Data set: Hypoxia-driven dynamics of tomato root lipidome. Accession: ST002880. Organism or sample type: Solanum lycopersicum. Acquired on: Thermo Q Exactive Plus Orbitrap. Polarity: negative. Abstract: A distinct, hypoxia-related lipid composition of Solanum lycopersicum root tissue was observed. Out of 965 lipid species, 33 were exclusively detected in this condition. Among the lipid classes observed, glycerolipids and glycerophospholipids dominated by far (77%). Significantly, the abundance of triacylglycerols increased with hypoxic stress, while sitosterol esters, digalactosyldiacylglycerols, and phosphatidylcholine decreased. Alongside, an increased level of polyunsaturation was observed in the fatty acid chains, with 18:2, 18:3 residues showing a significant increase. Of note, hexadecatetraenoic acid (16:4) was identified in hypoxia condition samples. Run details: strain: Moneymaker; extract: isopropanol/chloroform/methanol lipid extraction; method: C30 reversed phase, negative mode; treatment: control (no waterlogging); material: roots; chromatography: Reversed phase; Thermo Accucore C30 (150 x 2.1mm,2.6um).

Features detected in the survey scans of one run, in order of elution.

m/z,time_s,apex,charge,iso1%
405.268,387,6.7e4,-,-
144.917,389,1.2e5,-,-
213.918,389,9.0e4,-,-
115.960,390,2.0e5,-,-
299.259,390,1.9e5,1,23
116.924,390,1.3e5,-,-
116.931,390,9.9e4,-,-
117.924,393,2.8e5,-,-
158.968,395,1.7e5,-,-
162.930,395,6.2e4,-,-
367.192,396,2.4e5,1,25
501.314,398,3.5e5,-,-
112.945,398,1.6e5,-,-
401.263,398,8.2e4,-,-
384.161,398,6.0e4,-,-
561.352,400,1.3e5,1,41
603.236,400,5.5e4,-,-
401.881,401,8.4e4,-,-
159.982,401,7.3e4,-,-
127.039,403,6.5e4,-,-
560.962,403,5.9e4,-,-
159.041,404,1.6e5,-,-
201.113,404,1.4e5,-,-
144.066,404,1.2e5,-,-
173.117,404,1.1e5,-,-
294.180,404,1.1e5,-,-
221.082,404,1.1e5,-,-
112.980,404,9.5e4,-,-
398.161,404,9.3e4,-,-
211.097,404,7.2e4,-,-
575.338,406,1.9e5,1,29
502.318,406,1.4e5,-,-
689.316,406,8.0e4,-,-
144.980,406,7.8e4,-,-
183.897,406,6.5e4,-,-
514.133,408,3.5e5,1,49
381.280,408,2.9e5,1,29
248.960,408,2.1e5,-,-
485.349,408,2.0e5,-,-
301.239,408,2.0e5,1,21
158.908,408,2.0e5,-,-
112.980,408,1.5e5,-,-
114.989,408,1.3e5,-,-
383.259,408,1.3e5,-,-
371.153,408,1.1e5,-,-
294.950,408,1.0e5,-,-
280.898,408,9.3e4,-,-
150.888,408,6.3e4,-,-
255.233,409,3.0e5,1,24
159.039,409,2.0e5,1,10
353.164,409,1.8e5,-,-
158.983,409,9.9e4,-,-
610.391,409,8.7e4,-,-
468.143,409,5.6e4,-,-
158.968,411,2.7e5,-,-
433.253,411,1.9e5,1,33
158.910,411,1.8e5,-,-
204.940,411,6.5e4,-,-
132.873,411,5.9e4,-,-
150.915,411,5.6e4,-,-
501.241,412,2.6e5,1,31
115.880,412,1.9e5,-,-
547.230,412,1.9e5,1,35
423.248,412,1.4e5,-,-
116.886,412,9.6e4,-,-
116.969,412,7.4e4,-,-
115.961,414,1.7e5,-,-
113.024,414,1.0e5,-,-
127.039,416,8.2e4,-,-
115.941,417,8.8e4,-,-
193.931,417,6.6e4,-,-
132.979,419,6.1e4,-,-
112.998,419,5.6e4,-,-
100.925,420,5.2e5,-,-
144.931,422,5.7e4,-,-
132.927,423,6.3e4,-,-
130.928,425,4.4e5,-,-
281.249,425,2.1e5,1,18
540.149,425,1.6e5,1,44
112.988,425,1.4e5,-,-
647.389,427,4.5e5,1,38
715.376,427,3.7e5,1,39
761.366,427,3.6e5,1,46
327.254,427,1.4e5,-,-
333.280,427,9.4e4,1,28
112.946,428,1.3e5,-,-
100.925,430,5.4e5,-,-
413.264,430,1.8e5,-,-
144.916,431,1.0e5,-,-
115.907,431,5.5e4,-,-
515.319,433,2.9e5,1,26
116.924,435,1.3e5,-,-
561.310,435,8.6e4,1,57
499.364,436,5.2e5,1,42
115.915,436,2.2e5,-,-
113.023,436,2.0e5,-,-
115.960,436,2.0e5,-,-
158.968,436,1.4e5,-,-
112.980,436,1.1e5,-,-
144.917,436,1.1e5,-,-
